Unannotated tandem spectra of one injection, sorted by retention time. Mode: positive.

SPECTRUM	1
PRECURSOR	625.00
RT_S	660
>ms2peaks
98.9619 -> I=25
133.0866 -> I=25
201.0470 -> I=31
279.0941 -> I=33
324.2898 -> I=26
355.2823 -> I=29
368.4252 -> I=40
385.1784 -> I=73
399.3081 -> I=66
443.3341 -> I=100
444.3372 -> I=18
485.1132 -> I=19
487.3604 -> I=99
488.3650 -> I=20
492.4571 -> I=32
531.3858 -> I=95
532.3906 -> I=24
561.3972 -> I=53
562.3693 -> I=22
567.3502 -> I=43
575.4127 -> I=100
576.4164 -> I=29
584.3820 -> I=20
591.3889 -> I=21
605.4250 -> I=18
606.3939 -> I=21
619.4389 -> I=91
620.4409 -> I=26

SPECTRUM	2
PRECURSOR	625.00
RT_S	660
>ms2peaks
98.9620 -> I=31
133.0880 -> I=27
201.0468 -> I=37
279.0938 -> I=39
324.2898 -> I=37
355.2820 -> I=38
368.4252 -> I=44
385.1780 -> I=75
399.3083 -> I=69
443.3335 -> I=100
444.3376 -> I=22
487.3606 -> I=91
488.3642 -> I=22
492.4567 -> I=34
531.3859 -> I=83
540.3539 -> I=22
561.3963 -> I=50
562.3709 -> I=30
567.3503 -> I=56
575.4122 -> I=84
576.4164 -> I=23
584.3826 -> I=23
591.3875 -> I=22
603.3161 -> I=21
605.4221 -> I=24
606.3964 -> I=22
619.4384 -> I=74
620.4432 -> I=23

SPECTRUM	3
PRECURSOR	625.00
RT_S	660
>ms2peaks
98.9618 -> I=27
133.0864 -> I=24
201.0470 -> I=36
279.0939 -> I=31
324.2903 -> I=50
355.2826 -> I=52
368.4259 -> I=41
385.1787 -> I=73
399.3085 -> I=64
422.2347 -> I=30
443.3350 -> I=100
444.3369 -> I=21
466.2221 -> I=21
487.3602 -> I=82
488.3655 -> I=19
492.4569 -> I=31
531.3864 -> I=68
540.3549 -> I=23
561.3969 -> I=46
562.3729 -> I=35
567.3510 -> I=59
575.4127 -> I=65
584.3824 -> I=23
591.3877 -> I=20
603.3175 -> I=20
605.4232 -> I=31
606.3982 -> I=22
619.4391 -> I=53

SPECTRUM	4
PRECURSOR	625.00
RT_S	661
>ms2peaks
98.9619 -> I=29
100.0760 -> I=22
133.0878 -> I=21
201.0467 -> I=39
279.0943 -> I=45
324.2905 -> I=67
355.2823 -> I=63
368.4260 -> I=41
383.1864 -> I=23
385.1787 -> I=75
399.3086 -> I=57
422.2335 -> I=37
443.3346 -> I=100
466.2216 -> I=30
487.3611 -> I=78
492.4564 -> I=32
531.3870 -> I=61
540.3563 -> I=25
561.3978 -> I=40
562.3696 -> I=30
567.3508 -> I=53
575.4133 -> I=55
584.3824 -> I=26
591.3896 -> I=23
603.3168 -> I=22
605.4239 -> I=41
606.4011 -> I=26
619.4391 -> I=42

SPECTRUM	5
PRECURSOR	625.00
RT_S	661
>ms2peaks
98.9621 -> I=32
201.0471 -> I=43
279.0938 -> I=42
324.2898 -> I=89
355.2823 -> I=71
368.4262 -> I=39
383.1865 -> I=21
385.1794 -> I=80
399.3087 -> I=58
422.2336 -> I=50
443.3350 -> I=100
444.3385 -> I=21
466.2212 -> I=41
487.3607 -> I=79
492.4577 -> I=34
531.3874 -> I=58
540.3550 -> I=26
561.3981 -> I=38
562.3707 -> I=39
563.3655 -> I=25
567.3521 -> I=50
575.4136 -> I=48
584.3823 -> I=29
591.3887 -> I=25
603.3157 -> I=23
605.4236 -> I=51
606.4036 -> I=33
619.4393 -> I=37

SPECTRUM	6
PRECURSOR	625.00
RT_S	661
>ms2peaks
98.9617 -> I=27
201.0470 -> I=36
279.0939 -> I=39
324.2897 -> I=100
325.2925 -> I=19
355.2822 -> I=65
368.4254 -> I=33
383.1856 -> I=19
385.1788 -> I=67
399.3082 -> I=54
422.2331 -> I=54
443.3342 -> I=83
466.2203 -> I=44
487.3605 -> I=64
492.4560 -> I=28
531.3860 -> I=47
540.3572 -> I=27
561.3983 -> I=23
562.3725 -> I=34
563.3618 -> I=21
567.3517 -> I=29
575.4124 -> I=33
584.3817 -> I=23
585.3740 -> I=19
591.3900 -> I=22
605.4232 -> I=54
606.4188 -> I=21
619.4393 -> I=29

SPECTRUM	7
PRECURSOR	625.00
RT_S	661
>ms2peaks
98.9620 -> I=22
201.0467 -> I=31
279.0942 -> I=31
324.2899 -> I=100
325.2929 -> I=21
355.2828 -> I=55
368.4256 -> I=27
383.1868 -> I=16
385.1796 -> I=48
399.3077 -> I=48
422.2333 -> I=52
427.2470 -> I=19
443.3350 -> I=65
466.2211 -> I=51
487.3612 -> I=52
492.4568 -> I=23
531.3873 -> I=35
540.3556 -> I=23
541.3470 -> I=20
561.3952 -> I=17
562.3715 -> I=25
563.3651 -> I=21
567.3501 -> I=16
575.4130 -> I=28
591.3907 -> I=21
605.4242 -> I=52
606.4116 -> I=26
619.4379 -> I=22

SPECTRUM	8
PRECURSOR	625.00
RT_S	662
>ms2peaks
98.9618 -> I=16
201.0467 -> I=25
224.9450 -> I=15
267.0005 -> I=13
279.0939 -> I=27
324.2899 -> I=100
325.2928 -> I=19
355.2820 -> I=34
368.4259 -> I=22
385.1790 -> I=35
399.3087 -> I=48
422.2337 -> I=50
427.2462 -> I=23
443.3345 -> I=47
466.2213 -> I=46
487.3607 -> I=39
492.4576 -> I=17
519.3348 -> I=14
531.3871 -> I=27
540.3549 -> I=18
541.3485 -> I=18
562.3683 -> I=19
563.3634 -> I=14
575.4124 -> I=17
591.3904 -> I=15
605.4235 -> I=47
606.4263 -> I=15
619.4374 -> I=15

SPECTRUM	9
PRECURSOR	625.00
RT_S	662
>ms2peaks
98.9616 -> I=13
201.0461 -> I=20
224.9442 -> I=13
256.2638 -> I=12
266.9996 -> I=13
279.0934 -> I=20
324.2897 -> I=100
325.2928 -> I=20
355.0702 -> I=13
355.2827 -> I=29
368.4258 -> I=14
385.1783 -> I=26
399.3084 -> I=49
422.2335 -> I=46
427.2452 -> I=24
443.3342 -> I=45
466.2213 -> I=46
487.3608 -> I=33
492.4573 -> I=12
519.3351 -> I=13
531.3864 -> I=23
540.3562 -> I=16
541.3472 -> I=14
562.3691 -> I=16
575.4134 -> I=17
591.3903 -> I=16
605.4240 -> I=43
619.4374 -> I=13

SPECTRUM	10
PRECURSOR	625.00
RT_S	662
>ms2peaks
98.9619 -> I=13
201.0468 -> I=19
224.9446 -> I=14
256.2640 -> I=22
266.9998 -> I=12
279.0942 -> I=20
324.2899 -> I=100
325.2935 -> I=22
355.0704 -> I=12
355.2816 -> I=21
368.4256 -> I=14
385.1791 -> I=22
399.3084 -> I=54
422.2329 -> I=49
427.2458 -> I=22
443.3342 -> I=46
466.2209 -> I=48
478.1775 -> I=13
487.3612 -> I=31
531.3861 -> I=20
540.3546 -> I=14
541.3474 -> I=12
562.3683 -> I=12
575.4126 -> I=16
591.3862 -> I=13
605.4229 -> I=41
606.4236 -> I=14
619.4391 -> I=13

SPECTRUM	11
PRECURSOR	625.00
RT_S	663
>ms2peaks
201.0468 -> I=17
224.9445 -> I=14
256.2638 -> I=31
279.0936 -> I=19
324.2898 -> I=100
325.2930 -> I=21
355.2818 -> I=15
368.4249 -> I=11
385.1784 -> I=17
399.3080 -> I=49
422.2339 -> I=47
427.2465 -> I=17
443.3343 -> I=50
444.2171 -> I=11
444.3386 -> I=10
466.2208 -> I=45
478.1773 -> I=12
487.3602 -> I=32
497.3202 -> I=11
519.3342 -> I=11
531.3874 -> I=20
540.3557 -> I=13
562.3682 -> I=10
575.4130 -> I=14
591.3877 -> I=12
605.4233 -> I=39
606.4258 -> I=11
619.4386 -> I=13

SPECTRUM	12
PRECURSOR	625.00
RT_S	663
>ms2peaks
98.9617 -> I=9
201.0467 -> I=16
224.9449 -> I=12
256.2640 -> I=38
279.0936 -> I=15
324.2903 -> I=100
325.2927 -> I=21
355.2823 -> I=12
368.4253 -> I=10
385.1788 -> I=15
399.3082 -> I=44
400.3107 -> I=9
422.2335 -> I=44
427.2460 -> I=12
443.3344 -> I=55
444.2152 -> I=10
444.3378 -> I=12
466.2214 -> I=45
475.3078 -> I=9
478.1772 -> I=12
487.3605 -> I=34
531.3864 -> I=20
540.3553 -> I=11
575.4128 -> I=16
591.3891 -> I=14
605.4237 -> I=36
606.4224 -> I=12
619.4385 -> I=15

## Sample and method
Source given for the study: cover crops
Preparation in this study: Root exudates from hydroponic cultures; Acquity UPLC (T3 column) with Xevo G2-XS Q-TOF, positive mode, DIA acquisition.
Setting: hydroponic
Material: root exudate
Method: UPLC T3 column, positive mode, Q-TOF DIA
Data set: CoverCrop RootExudates LCMS/MS DIA
MassIVE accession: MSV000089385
